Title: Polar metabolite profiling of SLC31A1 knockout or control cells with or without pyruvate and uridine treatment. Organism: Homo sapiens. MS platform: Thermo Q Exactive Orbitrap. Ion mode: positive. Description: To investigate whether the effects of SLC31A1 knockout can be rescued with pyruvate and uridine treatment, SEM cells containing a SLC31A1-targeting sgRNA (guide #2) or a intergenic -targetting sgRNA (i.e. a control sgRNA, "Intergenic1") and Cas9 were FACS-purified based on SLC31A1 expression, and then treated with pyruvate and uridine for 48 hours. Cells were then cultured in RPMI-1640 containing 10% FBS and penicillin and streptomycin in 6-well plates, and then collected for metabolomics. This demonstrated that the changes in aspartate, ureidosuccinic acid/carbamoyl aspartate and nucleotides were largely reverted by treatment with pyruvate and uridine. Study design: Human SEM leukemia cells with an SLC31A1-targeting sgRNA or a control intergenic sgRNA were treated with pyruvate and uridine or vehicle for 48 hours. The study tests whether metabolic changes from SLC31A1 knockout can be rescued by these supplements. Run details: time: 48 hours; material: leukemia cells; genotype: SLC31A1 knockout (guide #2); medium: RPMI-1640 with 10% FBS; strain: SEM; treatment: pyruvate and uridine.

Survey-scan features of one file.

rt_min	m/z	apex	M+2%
9.40	459.071	8.7e5	-
9.40	136.064	8.2e5	-
9.42	84.044	8.1e6	-
9.42	584.143	2.0e6	5
9.42	216.063	1.7e6	-
9.42	148.065	7.1e5	-
9.45	125.000	9.4e5	-
9.45	454.118	8.7e5	-
9.45	437.091	7.7e5	-
9.47	419.080	1.8e6	7
9.50	339.107	1.5e6	-
9.50	156.042	1.1e6	-
9.50	184.084	1.0e6	-
9.50	184.059	5.1e5	-
9.52	367.138	2.0e7	2
9.52	125.000	2.9e6	-
9.52	206.055	1.7e6	-
9.52	98.984	9.1e5	-
9.55	184.073	4.7e8	1
9.55	185.070	1.5e6	-
9.55	86.096	5.2e5	-
9.55	166.026	4.6e5	-
9.57	398.080	6.0e5	-
9.59	184.065	3.0e6	-
9.59	184.080	2.7e6	-
9.59	184.137	9.7e5	-
9.59	134.045	9.1e5	-
9.59	98.984	8.6e5	-
9.59	176.103	8.5e5	-
9.59	184.005	8.1e5	-
9.59	139.055	4.8e5	-
9.59	691.132	4.6e5	-
9.62	505.069	3.6e7	8
9.62	262.050	5.4e6	-
9.62	688.129	3.9e6	11
9.62	508.072	3.5e6	8
9.62	399.143	3.0e6	5
9.62	184.066	2.4e6	-
9.62	185.071	1.1e6	-
9.62	159.076	9.0e5	-
9.62	527.051	5.9e5	-
9.62	242.126	4.4e5	-
9.69	477.080	3.2e6	-
9.69	321.092	1.8e6	-
9.72	98.984	6.0e5	-
9.74	173.021	5.8e5	-
9.77	250.092	4.5e6	-
9.77	320.060	1.1e6	-
9.79	131.118	1.4e6	-
9.79	136.061	1.1e6	-
9.79	611.097	7.1e5	-
9.79	294.082	5.2e5	-
9.84	428.035	2.7e7	2
9.84	120.065	1.1e6	-
9.84	855.057	1.0e6	10
9.84	210.061	9.0e5	-
9.84	450.017	7.9e5	-
9.87	230.066	7.1e6	1
9.87	136.062	1.9e6	-
9.87	320.107	1.4e6	-
9.87	138.055	7.1e5	-
9.87	491.032	6.1e5	15
9.87	245.113	5.9e5	-
9.87	348.069	4.7e5	-
9.89	166.071	6.1e7	1
9.89	325.042	1.5e6	-
9.92	608.088	5.3e6	5
9.92	625.110	8.1e5	-
9.94	204.086	1.6e6	-
9.94	138.055	9.3e5	-
9.99	293.097	3.7e6	-
10.07	275.087	3.0e6	2
10.07	360.112	9.9e5	4
10.09	291.082	6.2e5	-
10.12	337.087	5.1e5	-
10.14	165.087	4.5e6	-
10.14	278.086	3.7e6	-
10.14	231.097	2.0e6	-
10.14	277.102	1.2e6	-
10.14	192.050	1.2e6	-
10.14	260.076	1.0e6	-
10.14	248.076	1.0e6	-
10.14	216.086	8.4e5	-
10.14	322.076	8.1e5	-
10.14	296.096	7.9e5	-
10.14	232.081	7.6e5	-
10.14	324.091	7.5e5	-
10.14	139.123	7.5e5	-
10.14	295.112	7.1e5	-
10.14	365.067	6.8e5	-
10.14	242.066	6.7e5	-
10.14	289.055	5.7e5	-
10.14	258.110	5.3e5	-
10.14	247.092	5.1e5	-
10.17	277.139	1.0e6	-
10.37	324.058	1.1e6	-
10.39	263.124	4.5e5	-
10.50	223.075	5.0e5	-
10.55	278.086	1.5e6	-
10.55	165.087	1.4e6	-
10.55	342.102	9.2e5	-
10.57	393.102	9.0e5	-
10.60	340.086	1.4e6	-
10.65	226.056	7.6e5	-
10.65	231.011	5.8e5	-
10.75	365.081	4.4e6	3
10.75	210.061	2.7e6	1
10.75	584.087	1.9e6	4
10.80	382.077	7.6e5	-
10.82	405.008	7.1e6	3
10.85	422.035	6.6e6	3
10.85	426.989	8.3e5	-
10.93	364.064	1.6e6	-
10.93	291.130	1.0e6	-
11.03	362.118	5.9e5	6
11.03	470.113	5.8e5	-
11.05	365.068	8.0e5	-
11.08	360.113	1.5e6	-
11.08	305.097	1.4e6	-
11.08	307.065	7.3e5	-
11.13	277.102	6.2e5	-
11.21	404.024	3.6e6	2
11.36	364.098	1.4e6	-
11.36	347.071	1.2e6	7
11.44	164.067	1.1e6	16
11.44	123.040	6.3e5	17
11.44	195.025	5.8e5	-
11.49	184.108	1.2e6	-
11.49	307.076	6.8e5	-
11.49	366.065	6.8e5	-
11.56	322.076	9.9e5	-
11.69	201.040	6.8e5	-
11.77	364.098	1.2e6	-
11.79	444.030	3.1e6	3
11.84	307.076	4.9e5	-
11.92	710.072	5.1e5	-
11.92	709.929	4.8e5	-
11.97	361.039	8.7e5	-
11.97	378.065	5.5e5	-
12.02	130.050	1.6e6	-
12.02	185.092	1.1e6	-
12.02	148.060	1.0e6	-
12.02	249.108	6.3e5	-
12.02	147.076	5.3e5	-
12.10	400.087	7.7e5	-
12.15	480.097	5.5e5	-
12.18	306.092	6.8e5	-
12.23	402.086	5.9e5	-
12.48	133.097	7.2e5	-
12.71	366.065	8.5e5	3
12.74	371.021	4.5e5	-
13.33	304.066	7.1e5	-
13.36	322.076	7.6e6	2
13.36	344.057	5.1e6	2
13.36	101.071	1.5e6	-
13.36	367.133	1.1e6	3
13.36	360.032	7.4e5	-
13.36	665.126	7.1e5	7
13.56	130.086	8.0e5	-
13.59	155.127	2.0e6	-
13.59	137.103	9.1e5	-
13.59	147.113	6.2e5	-
14.08	176.116	7.0e5	-
14.11	175.119	4.8e7	-
14.11	158.092	5.8e5	-
14.11	197.101	5.4e5	-
14.11	130.097	4.4e5	-
14.13	185.127	1.2e7	-
14.16	184.124	5.2e5	-
14.23	74.096	1.3e6	-
14.57	139.123	5.8e5	-
15.06	139.123	5.3e5	-
15.97	171.149	7.1e5	-
16.25	146.165	4.9e5	-
16.36	176.103	7.1e5	2
16.82	171.149	7.0e5	-
16.85	164.103	6.5e5	-
16.87	165.087	9.3e5	-
17.03	165.087	2.4e6	-
17.16	165.087	4.1e6	-
17.29	165.087	4.3e6	1
17.32	139.123	4.5e5	-
17.77	128.957	3.3e6	-
17.77	128.960	1.6e6	-
17.77	128.961	1.0e6	-
17.80	128.948	2.3e6	-
17.80	968.769	1.8e6	-
17.80	128.946	7.7e5	-
17.80	895.779	6.9e5	-
17.80	274.898	5.7e5	-
17.80	487.867	5.0e5	-
17.82	552.811	9.1e6	4
17.82	676.804	3.5e6	-
17.82	782.768	1.7e6	-
17.82	420.866	1.7e6	-
17.82	274.935	1.3e6	-
17.82	826.734	9.4e5	-
17.82	698.760	9.1e5	-
17.82	780.795	8.2e5	-
17.82	707.805	7.1e5	-
17.82	875.766	6.9e5	-
17.82	234.908	5.9e5	-
17.85	128.953	3.3e8	1
17.85	340.880	5.3e7	-
17.85	446.845	2.1e7	3
17.85	486.838	1.1e7	3
17.85	508.845	4.8e6	4
17.85	314.902	3.8e6	-
17.85	614.805	3.6e6	-
17.85	636.788	3.4e6	-
17.85	592.801	3.2e6	-
17.85	658.771	3.1e6	-
17.85	760.785	1.5e6	-
17.85	990.753	1.4e6	-
17.85	354.894	1.3e6	-
17.85	928.754	1.3e6	-
17.85	381.876	1.2e6	-
17.85	844.766	1.1e6	-
17.85	727.815	7.7e5	-
17.85	169.980	7.0e5	-
17.85	791.787	6.5e5	-
17.85	954.677	6.4e5	-
17.85	932.699	6.3e5	-
17.85	634.815	6.2e5	-
17.85	948.757	6.1e5	-
17.85	866.750	5.9e5	-
17.85	316.919	5.6e5	-
17.85	674.830	5.5e5	-
17.85	209.972	5.4e5	-
17.85	848.711	5.1e5	-
17.85	862.803	4.9e5	-
17.85	687.794	4.8e5	-
17.85	84.963	4.4e5	-
17.87	234.917	1.1e8	1
17.87	274.910	9.2e7	1
17.87	296.917	9.0e6	2
17.87	570.844	5.4e6	6
17.87	380.898	4.8e6	-
17.87	698.786	3.0e6	7
17.87	358.891	1.6e6	-
17.87	804.752	1.3e6	-
17.87	105.042	8.4e5	-
17.87	811.797	7.9e5	-
17.87	864.776	7.3e5	-
17.87	382.877	6.8e5	-
17.87	950.730	6.3e5	-
17.87	623.824	6.1e5	-
17.87	104.008	5.4e5	-
17.87	605.790	4.9e5	-
17.89	402.880	1.1e7	-
17.89	424.863	9.9e6	-
17.89	208.938	7.9e6	-
17.89	486.863	6.5e6	-
17.89	464.881	6.1e6	-
17.89	654.826	4.8e6	6
17.89	632.843	4.5e6	-
17.89	548.866	4.4e6	5
17.89	716.824	3.9e6	-
17.89	800.805	2.7e6	-
17.89	906.770	2.4e6	-
17.89	694.841	2.0e6	8
17.89	610.860	1.7e6	-
17.89	128.992	1.0e6	-
17.89	342.885	1.0e6	-
17.89	769.803	8.1e5	-
17.89	696.814	7.8e5	-
17.89	853.785	7.4e5	-
17.89	665.817	6.7e5	-
17.89	842.793	5.9e5	-
17.89	946.784	5.5e5	-
17.92	380.873	3.2e7	-
17.92	592.827	4.3e6	-
17.92	530.828	4.0e6	6
17.92	252.928	4.0e6	-
17.92	212.936	2.8e6	-
17.92	128.958	2.2e6	-
17.92	720.770	2.0e6	-
17.92	341.884	1.9e6	-
17.92	764.730	1.2e6	-
17.92	128.914	1.1e6	-
17.92	917.762	7.2e5	-
17.92	749.793	6.2e5	-
17.92	274.926	5.9e5	-
17.92	833.780	5.8e5	-
17.92	581.835	5.7e5	-
17.92	442.899	5.1e5	-
17.94	168.946	4.1e7	-
17.94	318.899	1.5e7	2
17.94	128.948	2.4e6	-
17.94	358.917	1.1e6	-
17.94	128.993	9.2e5	-
17.94	742.752	8.3e5	-
17.94	718.797	6.0e5	-
17.94	625.783	5.1e5	-
17.94	612.832	5.0e5	-
17.94	82.026	4.8e5	-
17.94	802.777	4.8e5	-
17.94	643.834	4.6e5	-
17.97	526.883	4.5e6	-
17.97	738.807	2.9e6	-
17.97	822.789	2.7e6	-
17.97	884.787	2.3e6	-
17.97	74.096	1.4e6	-
17.97	778.822	1.2e6	-
17.97	685.822	7.4e5	-
17.97	758.811	6.9e5	-
17.97	937.772	6.4e5	-
17.97	633.846	4.6e5	-
17.97	425.866	4.5e5	-
17.97	926.780	4.5e5	-
17.97	274.922	4.5e5	-
18.04	128.949	1.6e6	-
18.04	128.915	8.9e5	-
18.11	102.055	4.5e5	-
18.14	78.955	4.8e5	-
18.16	146.165	1.3e6	-
18.21	396.846	2.2e6	6
18.21	462.819	1.3e6	-
18.21	502.812	6.5e5	-
18.21	502.838	5.1e5	-
18.24	440.837	6.1e5	-
18.24	480.855	5.2e5	-
18.24	568.781	5.2e5	-
18.24	396.872	4.4e5	-
18.26	250.891	1.1e7	7
18.26	290.884	7.7e6	7
18.26	356.855	4.0e6	6
18.26	334.873	1.5e6	7
18.26	224.912	9.6e5	-
18.26	418.855	7.6e5	-
18.26	312.891	7.6e5	-
18.26	542.857	5.0e5	-
18.26	228.909	4.9e5	-
18.29	184.920	4.9e6	-
18.29	268.902	6.6e5	-
18.29	478.793	6.4e5	-
18.31	144.927	3.9e7	6
18.34	372.828	1.6e6	15
18.34	412.821	1.0e6	-
18.34	350.847	6.7e5	-
18.36	266.865	5.0e6	15
18.36	78.956	3.6e6	-
18.36	306.857	3.1e6	15
18.39	200.894	2.6e6	-
18.39	388.802	7.9e5	-
18.41	428.794	5.1e5	-
18.44	160.901	2.2e7	15
18.44	282.839	2.2e6	21
18.44	322.831	1.4e6	22
18.44	298.812	5.4e5	-
18.46	176.875	4.2e6	21
18.46	171.149	7.8e5	-
18.46	216.868	6.4e5	-
18.49	94.929	2.1e6	-
18.98	340.880	5.0e5	-
19.94	212.095	4.7e5	5
